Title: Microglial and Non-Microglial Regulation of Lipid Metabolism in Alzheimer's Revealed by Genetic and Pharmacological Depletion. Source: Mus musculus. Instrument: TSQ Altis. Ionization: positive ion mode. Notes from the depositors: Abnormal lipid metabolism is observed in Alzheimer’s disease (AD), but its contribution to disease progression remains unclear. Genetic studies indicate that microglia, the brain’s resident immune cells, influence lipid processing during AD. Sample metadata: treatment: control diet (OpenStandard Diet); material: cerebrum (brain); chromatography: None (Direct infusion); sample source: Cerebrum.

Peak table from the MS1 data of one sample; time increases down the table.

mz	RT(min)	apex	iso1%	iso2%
591.8	0.40	2.1e5	-	-
610.8	0.40	2.1e5	-	-
519.6	0.40	1.7e5	-	-
963.0	0.40	1.4e5	-	-
860.3	0.42	2.1e5	-	-
846.3	0.42	2.1e5	-	-
880.9	0.42	2.1e5	-	-
639.9	0.42	2.0e5	-	-
709.8	0.43	2.2e5	-	-
584.0	0.43	2.1e5	-	-
540.6	0.43	1.8e5	-	-
983.1	0.43	1.8e5	-	-
884.1	0.43	1.8e5	-	-
556.7	0.45	1.9e5	-	-
925.1	0.47	2.2e5	-	-
994.0	0.47	2.1e5	-	-
874.2	0.48	2.1e5	77	-
975.1	0.48	2.0e5	-	-
607.7	0.48	1.9e5	-	-
606.9	0.48	1.8e5	-	-
905.1	0.50	2.1e5	-	-
939.4	0.50	2.1e5	-	-
614.1	0.50	2.1e5	-	-
659.0	0.50	1.9e5	-	-
883.3	0.52	2.1e5	-	-
576.1	0.52	2.1e5	-	-
578.7	0.53	2.0e5	-	-
627.8	0.53	1.9e5	-	-
660.1	0.55	2.2e5	-	-
960.9	0.55	2.1e5	91	-
984.2	0.55	2.0e5	-	-
986.3	0.55	2.0e5	-	-
993.5	0.55	1.9e5	-	-
557.6	0.57	2.0e5	-	-
664.9	0.57	1.2e5	-	-
611.9	0.58	2.0e5	-	-
995.4	0.60	2.1e5	-	-
598.3	0.60	2.1e5	-	-
656.3	0.65	2.2e5	-	-
644.7	0.67	2.0e5	-	-
569.0	0.67	2.0e5	-	-
933.9	0.68	2.1e5	-	-
996.9	0.68	2.0e5	-	-
667.2	0.70	2.1e5	-	-
571.2	0.72	1.9e5	-	-
534.0	0.72	1.8e5	-	-
608.6	0.72	1.8e5	-	-
568.1	0.72	1.3e5	-	-
930.3	0.73	1.5e5	-	-
636.5	0.75	2.1e5	-	-
886.3	0.75	1.9e5	-	-
928.4	0.77	2.1e5	-	-
937.7	0.77	2.1e5	-	-
584.4	0.77	1.5e5	-	-
910.1	0.78	2.0e5	-	-
922.8	0.78	2.0e5	-	-
582.9	0.78	1.9e5	-	-
556.8	0.78	1.5e5	-	-
927.9	0.80	2.2e5	-	-
966.8	0.80	2.1e5	-	-
976.8	0.80	1.9e5	-	-
995.9	0.82	2.0e5	-	-
664.8	0.82	1.8e5	-	-
627.8	0.83	2.0e5	-	-
626.1	0.83	1.9e5	-	-
520.9	0.83	1.8e5	-	-
891.3	0.85	2.2e5	-	-
994.3	0.85	2.0e5	-	-
567.9	0.85	1.4e5	-	-
616.5	0.87	2.2e5	-	-
715.0	0.87	2.1e5	-	-
968.2	0.87	2.0e5	-	-
942.5	0.87	2.0e5	-	-
586.7	0.87	1.8e5	-	-
665.3	0.87	1.7e5	-	-
894.2	0.87	1.6e5	-	-
597.7	0.87	1.6e5	-	-
957.0	0.89	2.2e5	-	-
600.6	0.89	1.4e5	-	-
977.8	0.90	2.1e5	-	-
995.7	0.90	2.0e5	-	-
606.8	0.90	1.6e5	-	-
540.2	0.90	1.4e5	-	-
996.9	0.92	2.1e5	-	-
966.2	0.94	2.1e5	-	-
951.3	0.94	1.8e5	-	-
988.1	0.94	1.7e5	-	-
592.5	0.94	1.6e5	-	-
559.7	0.95	2.1e5	-	-
889.1	0.95	2.1e5	-	-
608.3	0.95	1.9e5	-	-
971.3	0.95	1.9e5	-	-
935.1	0.95	1.9e5	-	-
613.9	0.95	1.6e5	-	-
935.8	0.97	2.1e5	-	-
978.1	0.97	2.0e5	-	-
658.7	0.97	2.0e5	-	-
602.8	0.97	1.9e5	-	-
620.0	0.97	1.9e5	-	-
925.2	0.97	1.9e5	-	-
923.4	0.99	2.1e5	-	-
983.1	0.99	2.1e5	92	-
937.7	0.99	1.9e5	-	-
998.5	0.99	1.9e5	-	-
605.1	0.99	1.8e5	-	-
949.9	0.99	1.8e5	-	-
956.2	1.00	2.2e5	-	-
960.1	1.00	2.0e5	-	-
894.2	1.00	1.9e5	-	-
712.9	5.02	2.0e5	-	-
976.6	5.02	1.9e5	-	-
636.2	5.02	1.9e5	-	-
910.9	5.02	1.4e5	-	-
963.5	5.04	1.9e5	-	-
645.9	5.05	2.0e5	-	-
641.6	5.05	2.0e5	-	-
656.7	5.06	1.9e5	-	-
947.2	5.06	1.9e5	-	-
974.3	5.06	1.8e5	-	-
939.8	5.06	1.6e5	-	-
980.2	5.06	1.6e5	-	-
604.6	5.09	2.2e5	-	-
986.2	5.09	2.2e5	-	-
904.0	5.09	1.9e5	-	-
662.9	5.10	2.1e5	-	-
927.4	5.10	2.0e5	-	-
685.8	5.10	1.7e5	-	-
994.7	5.10	1.6e5	-	-
642.4	5.12	1.9e5	-	-
720.1	5.13	2.0e5	-	-
621.6	5.13	2.0e5	-	-
972.8	5.13	1.9e5	-	-
976.2	5.13	1.6e5	-	-
883.1	5.14	1.9e5	-	-
893.6	5.16	1.9e5	-	-
981.8	5.16	1.9e5	95	-
972.4	5.17	2.1e5	-	-
654.9	5.17	2.0e5	-	-
957.3	5.17	1.7e5	-	-
884.0	5.18	2.2e5	-	-
868.9	5.18	2.0e5	-	-
965.1	5.18	1.9e5	-	-
857.1	5.18	1.7e5	-	-
888.0	5.20	2.0e5	-	-
990.7	5.20	2.0e5	-	-
615.9	5.20	1.8e5	-	-
865.0	5.20	1.6e5	-	-
951.1	5.20	1.5e5	-	-
715.7	5.20	1.5e5	-	-
893.2	5.21	1.9e5	-	-
922.1	5.21	1.6e5	-	-
640.4	5.22	2.1e5	-	-
968.7	5.22	1.9e5	-	-
925.8	5.22	1.7e5	-	-
933.0	5.22	1.6e5	-	-
607.2	5.24	2.2e5	-	-
659.2	5.24	2.0e5	-	-
890.3	5.24	2.0e5	82	-
971.8	5.24	1.9e5	-	-
988.1	5.25	1.9e5	-	-
610.9	5.25	1.6e5	-	-
985.4	5.25	1.6e5	-	-
999.6	5.25	7.5e4	-	-
918.4	5.26	2.2e5	-	-
612.2	5.26	1.8e5	-	-
892.2	5.28	2.1e5	-	-
978.3	5.28	2.0e5	83	-
866.0	5.28	1.8e5	-	-
975.8	5.28	1.7e5	-	-
996.0	5.28	1.6e5	-	-
634.2	5.29	2.2e5	-	-
998.6	5.29	1.8e5	-	-
966.5	5.29	1.7e5	-	-
953.1	5.30	2.0e5	-	-
991.0	5.30	2.0e5	-	-
927.0	5.30	2.0e5	-	-
952.1	5.30	1.9e5	-	-
960.1	5.30	1.7e5	-	-
993.8	5.30	1.5e5	-	-
885.9	5.32	2.2e5	-	-
996.6	5.32	2.0e5	-	-
603.9	5.33	2.2e5	-	-
971.3	5.33	2.1e5	-	-
903.5	5.33	2.1e5	-	-
917.2	5.33	2.0e5	-	-
893.8	5.34	2.1e5	-	-
600.9	5.34	2.0e5	-	-
950.2	5.34	1.9e5	-	-
660.7	5.34	1.7e5	-	-
909.6	5.36	2.2e5	-	-
641.8	5.36	2.0e5	-	-
998.1	5.36	1.8e5	-	-
617.8	5.36	1.8e5	-	-
640.9	5.36	1.8e5	-	-
979.6	5.37	2.2e5	93	-
931.1	5.37	1.9e5	-	-
976.9	5.37	1.6e5	-	-
659.2	5.38	2.1e5	-	-
960.5	5.38	2.0e5	-	-
610.0	5.38	1.7e5	-	-
